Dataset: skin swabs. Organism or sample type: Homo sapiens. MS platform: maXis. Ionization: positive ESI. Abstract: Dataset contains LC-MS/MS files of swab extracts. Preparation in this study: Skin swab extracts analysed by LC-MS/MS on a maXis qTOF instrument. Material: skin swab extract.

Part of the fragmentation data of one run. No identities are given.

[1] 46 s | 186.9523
strong (>30%): 141.9570 142.9899 145.9284 145.9547 163.9599 181.9482 186.9518
medium (5-30%): 96.9585 98.9560 100.9705 105.9300 112.9691 114.9671 116.9627 116.9788 117.9297 119.9475 119.9737 124.9651 128.0663 128.9313 128.9537 129.9496 129.9679 135.9853 136.9506 142.9667 143.9622 143.9983 144.9509 162.9676 164.9593 168.9954 173.0070 182.9469 182.9810

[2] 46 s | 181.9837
strong (>30%): 97.9676 141.9574 159.9686
medium (5-30%): 95.9711 113.9632 129.9769 139.9609 140.9609 177.9538 177.9761

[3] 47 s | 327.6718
strong (>30%): 225.1107
medium (5-30%): 170.1118 188.1278 206.1369 244.0866 262.0903 327.6765
weak (<5%): 102.0553 142.0136 143.0175 158.0225 160.0253 160.0759 169.0205 170.0226 176.1186 186.0918 189.1273 194.1030 202.0880 214.0661 216.0992 221.1338 225.0706 226.1172 227.0670 227.1080 228.1169 245.0950 250.0936 263.0981 264.1255 266.0836 280.1083 286.1215 310.1277

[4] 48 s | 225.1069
strong (>30%): 101.9608 142.0204 160.0345 170.1108 178.0404 187.0268 188.1261 209.0984
medium (5-30%): 132.0291 151.0903 170.0086 171.1137 190.1366 206.1319 214.0641 218.0872

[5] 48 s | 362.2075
strong (>30%): 228.1184
medium (5-30%): 157.0815 229.1202
weak (<5%): 156.0735 157.1145 157.1314 158.0761 158.1006 171.0641 228.2462 230.1294 318.1998 342.1914 350.1585 360.0549 360.1675

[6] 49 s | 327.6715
strong (>30%): 225.1105
medium (5-30%): 188.1255 206.1390 226.1113 244.0845 310.1248 327.6712
weak (<5%): 102.0508 143.0566 157.0167 158.1138 160.0831 169.0157 170.1198 178.0345 178.0540 189.1304 190.1291 194.0892 207.1367 213.1207 214.0833 218.0696 225.1517 227.1108 228.0616 229.1237 232.0790 246.1243 247.1140 253.1191 262.0934 264.0083 280.0983 285.1317 303.0932

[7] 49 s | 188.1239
strong (>30%): 188.1257
medium (5-30%): 102.0531 143.1154 170.1177
weak (<5%): 95.0523 171.1207

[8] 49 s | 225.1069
strong (>30%): 188.1293 225.1104
medium (5-30%): 114.9558 141.9599 146.0167 160.0279 174.0823 188.0205 206.1389 214.0352 214.0754 216.1042

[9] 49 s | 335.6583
strong (>30%): 206.1358 242.0447
medium (5-30%): 103.0739 133.0905 170.1120 172.0042 188.1259 202.0504 205.0294 205.0719 206.0253 212.0340 214.0708 220.0188 240.0355 250.0602 260.0521 262.0623 278.0581 279.0616 280.0703 290.1006 301.0768 318.9157 334.1324
weak (<5%): 208.0084 231.0464 261.0596

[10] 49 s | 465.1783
strong (>30%): 206.1375 243.1316 260.1546 261.1396 465.1821
medium (5-30%): 113.0676 154.9864 170.1115 181.0092 182.0295 188.1279 197.1238 204.0542 211.0196 212.0337 227.0558 232.0609 241.0526 242.0392 242.1738 258.0966 259.0492 260.0495 274.9753 277.0548 278.0599 308.0760 316.1055 333.1232 334.1159 335.1192 363.1292 390.0407 392.1075 429.1594 446.1610

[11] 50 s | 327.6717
strong (>30%): 225.1106
medium (5-30%): 188.1263 226.1123 244.0822
weak (<5%): 114.0174 142.0162 170.0093 186.0757 201.0942 207.1367 213.9171 214.0762 215.0683 216.0994 227.1145 228.1263 230.1682 232.0868 247.0846 285.0978 310.1212

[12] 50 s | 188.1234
strong (>30%): 188.1273
medium (5-30%): 132.0987 158.1168
weak (<5%): 85.0611 86.0268 86.0945 141.1274 142.1233 142.8761 143.1150 144.1001 170.1098 171.1006 182.9539

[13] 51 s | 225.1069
strong (>30%): 188.1267 225.1091
medium (5-30%): 102.0561 111.0105 139.0063 142.0166 157.0129 159.0330 160.0277 169.0131 170.1137 189.1304 207.1313 213.0804 214.0695 216.0848
weak (<5%): 208.0237

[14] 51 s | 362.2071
strong (>30%): 157.0813 228.1200
medium (5-30%): 156.0748 229.1215
weak (<5%): 147.0709 153.0500 230.1246 231.8228 298.1350 360.1830

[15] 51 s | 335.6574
strong (>30%): 206.1352 212.0386 260.0545
medium (5-30%): 98.9832 132.1015 154.0019 157.0726 171.9969 184.0020 188.1236 191.0235 203.1404 205.0579 207.1452 212.0152 217.0736 229.1277 230.0452 233.1009 242.0445 260.1185 261.0547 262.0319 290.0910 301.2082
weak (<5%): 157.1327 206.9318 232.0553 260.2818 278.0825 319.9003

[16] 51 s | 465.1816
strong (>30%): 206.1379 243.1321 261.1441 334.1111 335.1212
medium (5-30%): 76.0758 143.1221 176.0154 188.1293 197.1281 198.0415 202.9872 205.0574 205.9724 210.0356 212.0243 213.0424 230.0452 242.0480 242.1470 244.1308 259.0473 260.0531 260.1652 261.0404 261.0672 277.0569 278.0080 278.0703 300.0818 313.0934 336.1238 390.1162 398.0525 398.1518 446.1658

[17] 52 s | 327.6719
strong (>30%): 225.1103
medium (5-30%): 188.1263 214.0749 244.0804 262.0941 327.6752
weak (<5%): 115.0082 126.0281 142.0260 150.0619 169.0158 171.0208 183.0936 187.0217 194.0944 206.0415 206.1351 216.0996 226.1055 228.0402 228.1190 229.1123 246.1215 255.0942 285.2718 310.1296

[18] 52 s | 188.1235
strong (>30%): 188.1258
medium (5-30%): 132.1044 170.1188
weak (<5%): 96.0831 124.0570 143.1126 160.1328 170.0777 172.1181

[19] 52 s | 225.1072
strong (>30%): 142.0159 188.1303 214.0772
medium (5-30%): 139.0061 169.0096 179.0880 189.1273 196.0655 207.0112 209.1022 213.0764

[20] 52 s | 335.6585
strong (>30%): 206.1340
medium (5-30%): 114.0883 150.0035 181.9728 182.0224 188.1332 189.1339 202.0523 204.9654 207.1379 207.9697 212.0363 228.1140 230.0460 240.0361 242.0447 244.0970 260.0574 261.0603 262.0545 262.1005 319.1384
weak (<5%): 231.1787

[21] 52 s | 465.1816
strong (>30%): 206.1353 212.0317 230.0465 242.1506 243.1306 259.0515 260.0538 261.1406 334.1209 335.1164 465.1809
medium (5-30%): 171.0221 171.9863 182.0223 183.0315 185.0168 188.1105 197.1303 204.0561 207.1418 218.9818 242.0462 243.0656 244.0511 244.1297 258.0715 260.1583 262.0646 277.0561 284.1704 286.1013 316.1025 342.0536 371.1078 372.1054 463.1820

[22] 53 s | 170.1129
strong (>30%): 170.1157
medium (5-30%): 113.9618 142.1193 151.0443
weak (<5%): 111.0091 124.0715

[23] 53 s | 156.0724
strong (>30%): 156.0747

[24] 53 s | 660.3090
strong (>30%): 250.0549 454.1895 455.1868 456.1837
medium (5-30%): 206.1396 221.0602 222.0598 248.0561 268.0620 278.1011 305.1145 307.1039 322.1059 323.1176 325.1196 328.1751 335.1052 350.1445 359.1496 434.2590 437.1694 438.1692 453.1871 457.1896
weak (<5%): 228.1176 233.0429 251.0509 266.1042 267.0715 277.0966 278.0753 304.0967 340.1283 421.0664 428.1177 454.0839

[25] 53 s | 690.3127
strong (>30%): 244.0815 374.1514 449.2099 485.1944 487.1927
medium (5-30%): 91.0531 217.0830 242.0516 243.1347 260.0574 262.0998 263.0972 272.0774 280.0570 282.0554 301.1371 303.1185 316.0168 329.1312 369.1945 375.1547 376.9983 406.1431 406.1642 407.1371 438.1652 447.1981 450.1989 465.1912 486.1922 487.1497 488.0298 488.1865
weak (<5%): 300.0567 344.1360 490.4891

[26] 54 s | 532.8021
strong (>30%): 225.1110 327.6762
medium (5-30%): 188.1251 227.1095 244.0872 328.1757
weak (<5%): 160.0807 174.0829 188.0239 188.1007 207.1355 214.0699 215.0737 216.1066 224.8339 228.1165 228.2412 272.1321 301.1293 328.6838 329.1757 374.1319 431.2480 435.2279 530.1620

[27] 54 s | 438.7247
strong (>30%): 206.1364
medium (5-30%): 170.1152 207.1403 242.0473 260.0549 335.1244
weak (<5%): 76.0743 76.0864 102.0531 153.1117 185.0102 187.8941 188.1274 189.1342 202.0499 205.0631 212.0303 228.1219 229.1201 230.0426 230.1217 231.1303 231.1604 233.0961 233.1462 240.0285 244.0465 258.0555 259.0628 261.0625 278.0683 317.1226 334.7446 336.1313 372.1045 390.1221

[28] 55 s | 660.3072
strong (>30%): 455.1851 456.1856
medium (5-30%): 206.1364 250.0511 266.0709 268.0664 307.1108 322.1082 324.1106 325.1251 326.1235 335.1082 437.1759 453.1914 454.2016 457.1939
weak (<5%): 186.9852 188.1241 248.0576 260.0802 267.0681 276.1039 277.0902 315.0962 323.1146 325.1725 333.1148 336.1073 380.1191 417.1688 419.1617 452.1819 455.1344 459.1447 460.1890 658.3423

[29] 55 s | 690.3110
strong (>30%): 244.0854 449.2151 485.1974 487.1950
medium (5-30%): 172.0004 174.0025 214.0745 226.0824 272.0726 280.0610 298.0718 347.1366 356.1155 360.1392 363.1103 374.1465 375.1558 432.2145 436.2397 450.2229 451.2332 463.1674 484.1756 486.1281 486.1963 488.1843 559.7901 617.2380
weak (<5%): 263.0978 281.0650 285.1023 342.9761 402.0641 474.1623 483.4179 568.3634

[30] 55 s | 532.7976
strong (>30%): 225.1124 327.6757
medium (5-30%): 206.1348 226.1167 244.0807 328.1820 328.6807
weak (<5%): 170.1158 174.0743 185.0914 188.1314 196.0647 210.0924 213.0782 214.0665 224.9512 229.1173 274.1643 326.0740 328.0680 329.1808 329.6719 330.1795 331.2350 347.1673 360.1639 374.1465 434.8725 435.2090 515.1374

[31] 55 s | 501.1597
strong (>30%): 296.0329 465.1879
medium (5-30%): 184.0019 188.1268 205.0233 206.1365 212.0403 228.1184 232.0654 240.0232 242.0455 260.0586 278.0476 280.1146 295.0334 296.0810 296.1214 297.0323 297.0992 298.0323 298.0835 299.2231 317.1206 335.1218 372.1071 378.1314 391.1293 433.2487 447.1685 452.2173 464.1788 466.2020 467.1813 469.2111 471.5769
weak (<5%): 498.2579

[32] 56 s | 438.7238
strong (>30%): 206.1381
medium (5-30%): 170.1157 188.1262 207.1418 212.0378 230.0438 230.1233 233.0974 242.0415 260.0543 335.1240
weak (<5%): 99.0451 102.0515 159.9851 182.0237 202.0507 205.0642 213.0401 228.0532 229.1256 231.0461 231.1267 233.1435 234.0899 243.0467 244.0424 261.0595 262.0589 265.1449 278.0645 283.0694 317.1137 337.1263 390.1208 391.1287 429.1694

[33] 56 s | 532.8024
strong (>30%): 225.1120 327.6762
medium (5-30%): 188.1259 226.1109 244.0793 328.1833
weak (<5%): 172.0488 206.1364 214.0713 216.1070 218.0658 225.1621 228.8261 247.1124 262.0883 263.0969 266.0952 328.0991 328.6752 329.6746 330.1964 336.1188 430.2509 435.2227 449.2010 531.2056

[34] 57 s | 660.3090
strong (>30%): 455.1844
medium (5-30%): 250.0538 322.1111 323.1166 325.1229 335.1044 453.1935 454.1903 456.1885 457.1874
weak (<5%): 220.0424 228.1120 231.0462 238.0540 247.0466 249.0309 249.0565 251.0490 260.0644 267.0640 267.1238 303.1343 304.0978 326.1273 334.1173 338.1086 343.0551 366.0940 421.1628 437.1796 438.1513 439.1764 453.1391 453.2336 464.1911 660.3041

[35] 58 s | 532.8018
strong (>30%): 225.1109 327.6754
medium (5-30%): 214.0782 244.0829 246.1250 328.1804
weak (<5%): 162.0327 169.0110 188.1226 206.1483 216.1068 226.1168 227.1188 232.0867 239.1149 244.0475 248.0631 255.0945 262.0299 262.0974 299.0737 303.1390 305.1742 328.6816 329.6699 330.6661 344.0874 433.1743 433.2545 435.2226 490.9138

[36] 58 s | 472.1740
strong (>30%): 250.0494 268.0612 270.0582 472.1798
medium (5-30%): 165.9858 188.1260 191.0146 193.9816 202.0234 207.0308 208.1029 209.0396 211.9962 222.0327 252.0427 265.1531 268.1090 269.1179 270.1292 271.0510 296.0657 307.1039 309.0857 384.2633 398.1122 399.1130 424.1729 427.1654 433.2628
weak (<5%): 437.1492

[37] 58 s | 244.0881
strong (>30%): 86.0981 225.1118
medium (5-30%): 225.1585

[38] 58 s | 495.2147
strong (>30%): 290.0872 449.2161
medium (5-30%): 142.0136 167.0746 169.0149 185.1644 186.0708 214.0673 228.1176 229.1253 241.0543 243.1327 244.0810 245.0775 262.0957 272.0778 274.0905 275.0960 286.0807 287.1157 288.2487 289.1438 291.0911 292.1293 298.1220 308.0939 319.1544 331.1184 344.0859 344.1289 350.1814 356.1383 374.1450 449.2795 450.1819 450.2196

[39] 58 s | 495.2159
strong (>30%): 244.0816 290.0894 449.2133
medium (5-30%): 159.0750 175.1017 206.1424 213.1590 214.0753 215.0818 228.1205 230.1246 235.1255 242.0744 262.0932 263.0966 272.1100 275.1001 276.1132 278.2795 285.1137 287.0756 287.1106 288.0327 290.1721 290.2773 319.1430 319.2791 323.1017 331.1107 344.1249 345.1542 347.1523 374.1591 376.1674 449.2609 450.2256

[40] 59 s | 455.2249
strong (>30%): 206.1373 228.1177 435.2234
medium (5-30%): 207.1378 212.0821 220.0373 247.1289 248.1008 249.1228 250.0510 250.1587 252.1381 259.0505 267.1104 268.0616 286.0778 287.1501 305.1644 307.1068 317.1289 322.1118 325.1131 360.1526 419.1783 436.2334 437.2142
weak (<5%): 220.1065 228.7464 229.1060 266.0705 267.8724 306.1239 324.1068 336.1030 354.2078
